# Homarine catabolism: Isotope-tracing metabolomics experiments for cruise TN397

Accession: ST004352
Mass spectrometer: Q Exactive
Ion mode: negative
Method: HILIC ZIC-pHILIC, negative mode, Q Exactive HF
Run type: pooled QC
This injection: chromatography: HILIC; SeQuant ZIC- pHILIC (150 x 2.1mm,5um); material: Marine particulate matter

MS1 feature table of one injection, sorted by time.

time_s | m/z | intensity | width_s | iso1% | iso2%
104 | 148.112 | 5.7e4 | 4 | - | -
104 | 127.075 | 4.9e4 | 8 | - | -
104 | 124.059 | 4.5e4 | 13 | - | -
105 | 112.984 | 1.9e5 | 5 | - | -
105 | 147.084 | 7.8e4 | 10 | - | -
105 | 225.077 | 4.6e4 | 7 | - | -
106 | 229.156 | 1.5e5 | 10 | - | -
106 | 119.049 | 7.1e4 | 7 | - | -
106 | 152.034 | 6.0e4 | 11 | - | -
106 | 128.034 | 5.2e4 | 16 | - | -
107 | 300.182 | 1.9e5 | 9 | - | -
107 | 115.003 | 5.4e4 | 10 | - | -
108 | 61.036 | 1.1e5 | 18 | - | -
108 | 179.034 | 9.5e4 | 16 | - | -
108 | 160.084 | 7.0e4 | 11 | - | -
108 | 125.060 | 6.9e4 | 7 | - | -
108 | 187.133 | 6.7e4 | 8 | - | -
108 | 257.939 | 5.5e4 | 8 | - | -
108 | 223.097 | 5.4e4 | 7 | - | -
109 | 255.088 | 3.1e5 | 7 | - | -
110 | 224.985 | 1.9e5 | 7 | - | -
110 | 147.030 | 8.4e4 | 23 | - | -
110 | 211.097 | 6.8e4 | 17 | - | -
110 | 151.051 | 6.7e4 | 12 | - | -
110 | 221.154 | 6.2e4 | 35 | - | -
110 | 82.960 | 5.8e4 | 25 | - | -
110 | 222.970 | 4.5e4 | 8 | - | -
111 | 116.024 | 2.6e5 | 17 | - | -
111 | 199.007 | 1.2e5 | 5 | - | -
111 | 199.073 | 7.9e4 | 41 | - | -
111 | 95.975 | 7.6e4 | 18 | - | -
111 | 111.044 | 5.9e4 | 7 | - | -
112 | 112.051 | 1.8e5 | 5 | - | -
112 | 98.035 | 1.8e5 | 7 | - | -
112 | 183.102 | 1.6e5 | 7 | - | -
112 | 137.046 | 1.5e5 | 14 | - | -
112 | 146.046 | 1.4e5 | 17 | - | -
112 | 117.020 | 1.4e5 | 10 | - | -
112 | 119.035 | 1.3e5 | 7 | - | -
112 | 93.019 | 1.0e5 | 6 | - | -
112 | 139.062 | 1.0e5 | 8 | - | -
112 | 68.024 | 9.7e4 | 15 | - | -
112 | 72.992 | 9.0e4 | 17 | - | -
112 | 126.030 | 9.0e4 | 15 | - | -
112 | 112.039 | 7.6e4 | 23 | - | -
112 | 176.093 | 7.4e4 | 16 | - | -
112 | 134.046 | 6.9e4 | 9 | - | -
112 | 200.057 | 6.7e4 | 18 | - | -
112 | 125.071 | 6.7e4 | 5 | - | -
112 | 178.062 | 6.1e4 | 23 | - | -
112 | 108.045 | 5.5e4 | 13 | - | -
112 | 159.031 | 5.1e4 | 9 | - | -
112 | 82.048 | 5.0e4 | 17 | - | -
112 | 227.105 | 4.8e4 | 7 | - | -
113 | 137.023 | 2.7e5 | 6 | - | -
113 | 129.055 | 2.4e5 | 13 | - | -
113 | 287.129 | 8.6e4 | 7 | - | -
113 | 107.049 | 7.0e4 | 16 | - | -
113 | 241.072 | 6.5e4 | 19 | - | -
113 | 169.014 | 4.5e4 | 9 | - | -
114 | 163.039 | 1.1e5 | 16 | - | -
114 | 180.033 | 8.5e4 | 5 | - | -
114 | 155.071 | 5.2e4 | 9 | - | -
114 | 246.057 | 4.9e4 | 15 | - | -
114 | 98.955 | 2.3e5 | 5 | - | -
114 | 61.036 | 8.0e4 | 15 | - | -
114 | 91.039 | 6.1e4 | 23 | - | -
115 | 305.124 | 1.4e5 | 9 | - | -
115 | 215.093 | 6.5e4 | 22 | - | -
116 | 227.202 | 5.4e4 | 13 | - | -
116 | 115.014 | 4.9e4 | 7 | - | -
119 | 228.089 | 7.0e4 | 26 | - | -
120 | 131.070 | 3.3e5 | 7 | - | -
120 | 219.052 | 8.8e4 | 7 | - | -
120 | 189.089 | 6.6e4 | 22 | - | -
120 | 248.766 | 6.4e4 | 25 | - | -
120 | 113.060 | 5.3e4 | 15 | - | -
120 | 105.982 | 4.5e4 | 11 | - | -
120 | 213.043 | 4.5e4 | 5 | - | -
121 | 199.105 | 8.3e4 | 25 | - | -
121 | 146.054 | 7.3e4 | 11 | - | -
121 | 90.970 | 4.4e4 | 5 | - | -
122 | 141.066 | 4.4e4 | 12 | - | -
124 | 245.103 | 1.5e5 | 10 | - | -
124 | 173.118 | 1.2e5 | 7 | - | -
124 | 61.027 | 1.1e5 | 15 | - | -
124 | 141.018 | 6.5e4 | 5 | - | -
124 | 165.041 | 4.4e4 | 5 | - | -
124 | 99.055 | 4.4e4 | 11 | - | -
125 | 215.118 | 1.9e5 | 10 | - | -
125 | 61.043 | 5.5e4 | 11 | - | -
125 | 293.151 | 5.4e4 | 9 | - | -
125 | 155.071 | 5.4e4 | 5 | - | -
125 | 127.075 | 4.7e4 | 14 | - | -
125 | 291.109 | 8.3e4 | 9 | - | -
125 | 431.244 | 8.1e4 | 13 | - | -
125 | 167.034 | 5.0e4 | 5 | - | -
125 | 227.140 | 4.8e4 | 7 | - | -
125 | 116.933 | 4.4e4 | 7 | - | -
127 | 115.039 | 2.5e5 | 8 | - | -
127 | 193.108 | 1.4e5 | 7 | - | -
127 | 398.210 | 4.8e4 | 12 | - | -
128 | 122.035 | 4.4e5 | 7 | - | -
128 | 104.024 | 2.1e5 | 10 | - | -
128 | 107.037 | 1.9e5 | 20 | - | -
128 | 185.082 | 1.3e5 | 15 | - | -
128 | 94.004 | 1.2e5 | 5 | - | -
128 | 134.059 | 1.1e5 | 16 | - | -
128 | 188.057 | 1.0e5 | 25 | - | -
128 | 117.020 | 1.0e5 | 9 | - | -
128 | 117.045 | 8.6e4 | 27 | - | -
128 | 93.027 | 8.3e4 | 25 | - | -
128 | 125.071 | 8.2e4 | 9 | - | -
128 | 187.073 | 8.1e4 | 15 | - | -
128 | 237.089 | 7.9e4 | 14 | - | -
128 | 143.035 | 7.7e4 | 15 | - | -
128 | 105.055 | 7.2e4 | 8 | - | -
128 | 121.059 | 7.2e4 | 36 | - | -
128 | 205.073 | 6.7e4 | 8 | - | -
128 | 191.057 | 6.6e4 | 26 | - | -
128 | 126.030 | 5.8e4 | 37 | - | -
128 | 224.094 | 5.7e4 | 22 | - | -
128 | 157.011 | 5.4e4 | 14 | - | -
128 | 134.054 | 5.0e4 | 6 | - | -
129 | 137.054 | 4.6e4 | 7 | - | -
130 | 61.027 | 9.4e4 | 14 | - | -
130 | 164.899 | 8.0e4 | 5 | - | -
131 | 122.035 | 3.7e5 | 5 | - | -
132 | 89.013 | 2.5e5 | 15 | - | -
132 | 119.060 | 1.8e5 | 23 | - | -
132 | 162.902 | 1.1e5 | 8 | - | -
133 | 227.105 | 8.3e4 | 5 | - | -
133 | 131.043 | 7.1e4 | 16 | - | -
133 | 61.037 | 6.9e4 | 21 | - | -
133 | 107.049 | 5.2e4 | 8 | - | -
134 | 61.115 | 3.1e5 | 13 | - | -
134 | 283.119 | 1.5e5 | 8 | - | -
134 | 91.956 | 1.2e5 | 5 | - | -
134 | 211.073 | 8.0e4 | 15 | - | -
134 | 336.328 | 6.7e4 | 8 | - | -
134 | 169.086 | 5.5e4 | 33 | - | -
134 | 125.060 | 4.9e4 | 8 | - | -
134 | 92.021 | 4.3e5 | 5 | - | -
134 | 93.018 | 2.6e5 | 5 | - | -
134 | 214.081 | 1.3e5 | 12 | - | -
134 | 249.179 | 6.6e4 | 7 | - | -
134 | 235.109 | 6.5e4 | 7 | - | -
134 | 141.055 | 6.4e4 | 6 | - | -
134 | 227.057 | 4.8e4 | 8 | - | -
135 | 199.061 | 1.7e5 | 14 | - | -
135 | 225.161 | 8.3e4 | 5 | - | -
135 | 156.996 | 6.9e4 | 7 | - | -
135 | 131.070 | 6.5e4 | 6 | - | -
136 | 150.001 | 3.0e5 | 5 | - | -
136 | 201.124 | 2.9e5 | 5 | - | -
136 | 417.229 | 1.1e5 | 4 | - | -
136 | 207.604 | 8.2e4 | 6 | - | -
137 | 67.029 | 4.7e5 | 4 | - | -
137 | 97.040 | 4.7e5 | 5 | - | -
137 | 96.056 | 4.6e5 | 27 | - | -
137 | 138.066 | 4.5e5 | 14 | - | -
137 | 108.056 | 4.3e5 | 5 | - | -
137 | 93.008 | 4.2e5 | 23 | - | -
137 | 177.078 | 4.1e5 | 4 | - | -
137 | 186.078 | 3.9e5 | 21 | - | -
137 | 135.067 | 3.7e5 | 6 | - | -
137 | 69.008 | 3.6e5 | 4 | - | -
137 | 149.046 | 3.5e5 | 5 | - | -
137 | 162.067 | 3.4e5 | 10 | - | -
137 | 172.062 | 3.3e5 | 10 | - | -
137 | 117.055 | 3.2e5 | 5 | - | -
137 | 84.019 | 2.9e5 | 4 | - | -
137 | 144.056 | 2.8e5 | 23 | - | -
137 | 189.078 | 2.7e5 | 9 | - | -
137 | 187.061 | 2.5e5 | 7 | - | -
137 | 198.078 | 2.3e5 | 14 | - | -
137 | 161.082 | 2.2e5 | 21 | - | -
137 | 104.024 | 2.2e5 | 4 | - | -
137 | 114.019 | 2.2e5 | 5 | - | -
137 | 173.046 | 2.2e5 | 7 | - | -
137 | 190.073 | 2.1e5 | 10 | - | -
137 | 200.094 | 2.1e5 | 4 | - | -
137 | 249.970 | 2.0e5 | 334 | - | -
137 | 113.035 | 2.0e5 | 16 | - | -
137 | 125.035 | 2.0e5 | 5 | - | -
137 | 160.051 | 2.0e5 | 8 | - | -
137 | 161.046 | 1.9e5 | 5 | - | -
137 | 159.102 | 1.9e5 | 5 | - | -
137 | 174.078 | 1.9e5 | 12 | - | -
137 | 98.035 | 1.9e5 | 4 | - | -
137 | 165.077 | 1.9e5 | 15 | - | -
137 | 160.062 | 1.9e5 | 5 | - | -
137 | 213.089 | 1.9e5 | 14 | - | -
137 | 119.024 | 1.8e5 | 12 | - | -
137 | 76.003 | 1.8e5 | 5 | - | -
137 | 158.046 | 1.7e5 | 12 | - | -
137 | 201.077 | 1.7e5 | 9 | - | -
137 | 94.040 | 1.7e5 | 9 | - | -
137 | 135.055 | 1.6e5 | 6 | - | -
137 | 184.062 | 1.6e5 | 11 | - | -
137 | 79.029 | 1.6e5 | 4 | - | -
137 | 148.062 | 1.6e5 | 23 | - | -
137 | 221.068 | 1.6e5 | 4 | - | -
137 | 164.082 | 1.5e5 | 9 | - | -
137 | 216.089 | 1.5e5 | 11 | - | -
137 | 111.008 | 1.5e5 | 3 | - | -
137 | 143.070 | 1.5e5 | 12 | - | -
137 | 99.044 | 1.5e5 | 4 | - | -
137 | 151.062 | 1.5e5 | 6 | - | -
137 | 117.020 | 1.4e5 | 5 | - | -
137 | 179.057 | 1.4e5 | 6 | - | -
137 | 140.046 | 1.4e5 | 7 | - | -
137 | 231.135 | 1.4e5 | 7 | - | -
137 | 188.093 | 1.4e5 | 14 | - | -
137 | 137.046 | 1.3e5 | 6 | - | -
137 | 157.086 | 1.3e5 | 6 | - | -
137 | 112.039 | 1.3e5 | 8 | - | -
137 | 225.089 | 1.3e5 | 13 | - | -
137 | 152.046 | 1.3e5 | 6 | - | -
137 | 169.051 | 1.3e5 | 8 | - | -
137 | 230.105 | 1.2e5 | 10 | - | -
137 | 156.056 | 1.2e5 | 16 | - | -
137 | 228.089 | 1.2e5 | 4 | - | -
137 | 164.046 | 1.1e5 | 8 | - | -
137 | 154.061 | 1.1e5 | 11 | - | -
137 | 137.071 | 1.1e5 | 15 | - | -
137 | 149.082 | 1.1e5 | 7 | - | -
137 | 210.078 | 1.0e5 | 12 | - | -
137 | 147.030 | 1.0e5 | 6 | - | -
137 | 126.066 | 1.0e5 | 8 | - | -
137 | 119.035 | 1.0e5 | 9 | - | -
137 | 155.035 | 9.3e4 | 11 | - | -
137 | 115.050 | 9.1e4 | 49 | - | -
137 | 80.024 | 8.9e4 | 14 | - | -
137 | 151.051 | 8.5e4 | 4 | - | -
137 | 176.057 | 8.4e4 | 60 | - | -
137 | 113.023 | 8.1e4 | 9 | - | -
137 | 243.100 | 8.0e4 | 8 | - | -
137 | 93.020 | 7.7e4 | 8 | - | -
137 | 99.055 | 7.5e4 | 5 | - | -
137 | 196.062 | 7.3e4 | 28 | - | -
137 | 218.068 | 7.2e4 | 6 | - | -
137 | 187.098 | 7.0e4 | 18 | - | -
137 | 251.104 | 6.5e4 | 4 | - | -
137 | 176.094 | 6.5e4 | 20 | - | -
137 | 241.084 | 6.2e4 | 8 | - | -
137 | 193.073 | 5.9e4 | 5 | - | -
137 | 229.084 | 5.6e4 | 7 | - | -
137 | 221.154 | 5.5e4 | 34 | - | -
137 | 152.985 | 5.2e4 | 11 | - | -
137 | 181.051 | 4.9e4 | 7 | - | -
137 | 226.961 | 4.8e4 | 12 | - | -
137 | 473.283 | 4.8e4 | 22 | - | -
138 | 129.055 | 2.9e5 | 5 | - | -
138 | 187.108 | 1.9e5 | 4 | - | -
138 | 207.102 | 1.8e5 | 5 | - | -
138 | 99.008 | 1.1e5 | 5 | - | -
138 | 174.067 | 1.0e5 | 8 | - | -
138 | 215.100 | 9.4e4 | 3 | - | -
138 | 201.089 | 9.0e4 | 10 | - | -
138 | 217.119 | 6.9e4 | 9 | - | -
138 | 200.057 | 6.5e4 | 24 | - | -
138 | 222.970 | 5.7e4 | 16 | - | -
138 | 127.039 | 5.6e4 | 5 | - | -
138 | 100.003 | 5.5e4 | 39 | - | -
138 | 258.146 | 5.3e4 | 4 | - | -
139 | 128.034 | 4.8e4 | 9 | - | -
139 | 115.006 | 4.5e4 | 22 | - | -
140 | 289.093 | 1.5e5 | 6 | - | -
140 | 107.049 | 4.9e4 | 13 | - | -
141 | 90.970 | 8.2e4 | 18 | - | -
141 | 134.046 | 6.3e4 | 35 | - | -
142 | 169.098 | 2.1e5 | 42 | - | -
144 | 61.001 | 3.0e5 | 5 | - | -
145 | 74.993 | 7.2e4 | 24 | - | -
145 | 61.043 | 5.6e4 | 13 | - | -
145 | 336.328 | 4.9e4 | 10 | - | -
147 | 91.039 | 4.4e4 | 14 | - | -
148 | 170.996 | 7.4e4 | 77 | - | -
148 | 127.003 | 5.4e4 | 18 | - | -
149 | 94.029 | 1.7e5 | 68 | - | -
149 | 61.036 | 1.2e5 | 12 | - | -
149 | 128.034 | 6.8e4 | 46 | - | -
149 | 68.024 | 6.6e4 | 10 | - | -
149 | 99.055 | 4.6e4 | 16 | - | -
149 | 116.034 | 4.5e4 | 17 | - | -
149 | 157.086 | 4.4e4 | 7 | - | -
150 | 154.998 | 7.4e4 | 11 | - | -
151 | 187.073 | 5.1e4 | 15 | - | -
152 | 122.035 | 4.0e5 | 6 | - | -
152 | 61.017 | 4.0e5 | 6 | - | -
152 | 117.019 | 1.2e5 | 6 | - | -
152 | 94.004 | 9.0e4 | 12 | - | -
152 | 169.051 | 6.6e4 | 6 | - | -
152 | 230.105 | 5.1e4 | 12 | - | -
153 | 61.002 | 2.9e5 | 6 | - | -
153 | 61.027 | 1.1e5 | 22 | - | -
153 | 157.011 | 5.7e4 | 27 | - | -
153 | 165.040 | 4.6e4 | 13 | - | -
153 | 209.045 | 4.6e4 | 16 | - | -
154 | 168.049 | 1.3e5 | 27 | - | -
154 | 257.939 | 4.4e4 | 12 | - | -
155 | 111.008 | 5.2e4 | 12 | - | -
155 | 112.014 | 4.2e4 | 10 | - | -
155 | 80.011 | 4.5e4 | 11 | - | -
157 | 239.113 | 5.1e4 | 64 | - | -
159 | 122.035 | 3.0e5 | 4 | - | -
159 | 238.128 | 4.6e4 | 10 | - | -
160 | 61.004 | 6.7e4 | 12 | - | -
160 | 243.100 | 4.3e4 | 16 | - | -
161 | 114.935 | 1.7e5 | 6 | - | -
161 | 68.024 | 7.0e4 | 6 | - | -
161 | 125.071 | 5.7e4 | 20 | - | -
161 | 151.050 | 5.7e4 | 14 | - | -
161 | 137.071 | 5.0e4 | 12 | - | -
161 | 123.030 | 4.9e4 | 6 | - | -
161 | 96.019 | 4.3e4 | 6 | - | -
162 | 61.002 | 2.3e5 | 5 | - | -
162 | 201.124 | 4.4e4 | 6 | - | -
163 | 337.906 | 7.7e4 | 14 | - | -
163 | 133.086 | 5.0e4 | 7 | - | -
164 | 116.933 | 7.7e4 | 26 | - | -
164 | 265.129 | 6.0e4 | 11 | - | -
164 | 193.073 | 4.8e4 | 17 | - | -
165 | 237.089 | 6.6e4 | 14 | - | -
165 | 103.029 | 5.7e4 | 22 | - | -
166 | 80.024 | 7.3e4 | 20 | - | -
166 | 196.062 | 6.8e4 | 26 | - | -
166 | 108.032 | 5.0e4 | 8 | - | -
166 | 107.049 | 5.0e4 | 15 | - | -
166 | 164.065 | 4.5e4 | 16 | - | -
166 | 226.953 | 4.4e4 | 12 | - | -
167 | 213.089 | 1.1e5 | 8 | - | -
167 | 117.019 | 1.1e5 | 21 | - | -
167 | 119.048 | 5.4e4 | 15 | - | -
167 | 159.030 | 4.8e4 | 8 | - | -
168 | 170.047 | 4.6e4 | 8 | - | -
170 | 88.047 | 4.2e4 | 9 | - | -
172 | 100.003 | 6.0e4 | 19 | - | -
172 | 151.039 | 4.5e4 | 16 | - | -
172 | 223.073 | 4.3e4 | 10 | - | -
173 | 99.055 | 5.9e4 | 17 | - | -
173 | 196.910 | 4.6e4 | 9 | - | -
174 | 257.939 | 4.4e4 | 8 | - | -
175 | 123.030 | 4.5e4 | 5 | - | -
176 | 158.046 | 1.5e5 | 11 | - | -
176 | 213.089 | 1.2e5 | 13 | - | -
176 | 227.105 | 8.9e4 | 11 | - | -
176 | 169.051 | 7.7e4 | 20 | - | -
176 | 228.089 | 5.4e4 | 9 | - | -
176 | 143.071 | 4.3e4 | 9 | - | -
179 | 133.991 | 1.3e5 | 13 | - | -
179 | 109.941 | 4.4e4 | 8 | - | -
179 | 221.155 | 4.2e4 | 7 | - | -
181 | 134.046 | 5.7e4 | 6 | - | -
182 | 139.937 | 5.5e4 | 11 | - | -
183 | 210.059 | 2.3e5 | 18 | - | -
183 | 211.912 | 1.0e5 | 7 | - | -
183 | 248.766 | 8.6e4 | 10 | - | -
183 | 93.019 | 8.5e4 | 9 | - | -
183 | 82.960 | 6.7e4 | 29 | - | -
183 | 123.988 | 4.2e4 | 15 | - | -
184 | 115.075 | 4.6e5 | 23 | - | -
184 | 239.106 | 1.0e5 | 10 | - | -
184 | 147.030 | 9.7e4 | 7 | - | -
184 | 105.982 | 7.0e4 | 6 | - | -
184 | 228.070 | 6.2e4 | 8 | - | -
185 | 165.077 | 1.6e5 | 8 | - | -
185 | 146.046 | 1.3e5 | 4 | - | -
185 | 119.035 | 1.2e5 | 5 | - | -
185 | 117.020 | 1.2e5 | 4 | - | -
185 | 201.089 | 1.0e5 | 17 | - | -
185 | 164.057 | 1.0e5 | 5 | - | -
185 | 117.045 | 1.0e5 | 17 | - | -
185 | 61.027 | 9.6e4 | 23 | - | -
185 | 187.073 | 8.9e4 | 25 | - | -
185 | 101.035 | 8.7e4 | 27 | - | -
185 | 241.084 | 7.5e4 | 32 | - | -
185 | 96.019 | 6.4e4 | 25 | - | -
185 | 178.062 | 6.3e4 | 6 | - | -
185 | 179.057 | 6.1e4 | 54 | - | -
185 | 108.032 | 4.9e4 | 12 | - | -
186 | 214.081 | 1.6e5 | 26 | - | -
187 | 212.236 | 7.9e4 | 10 | - | -
187 | 249.178 | 7.1e4 | 15 | - | -
187 | 99.044 | 5.4e4 | 10 | - | -
187 | 95.975 | 6.7e4 | 82 | - | -
187 | 238.128 | 5.5e4 | 22 | - | -
188 | 125.035 | 4.7e5 | 26 | - | -
188 | 239.140 | 7.3e4 | 38 | - | -
189 | 76.987 | 4.6e5 | 10 | - | -
189 | 68.024 | 9.1e4 | 46 | - | -
189 | 82.960 | 7.0e4 | 15 | - | -
190 | 169.051 | 8.5e4 | 5 | - | -
191 | 112.014 | 7.0e4 | 58 | - | -
191 | 154.061 | 5.2e4 | 4 | - | -
192 | 117.020 | 1.6e5 | 12 | - | -
192 | 110.043 | 1.5e5 | 21 | - | -
192 | 93.028 | 8.5e4 | 18 | - | -
192 | 103.029 | 5.6e4 | 11 | - | -
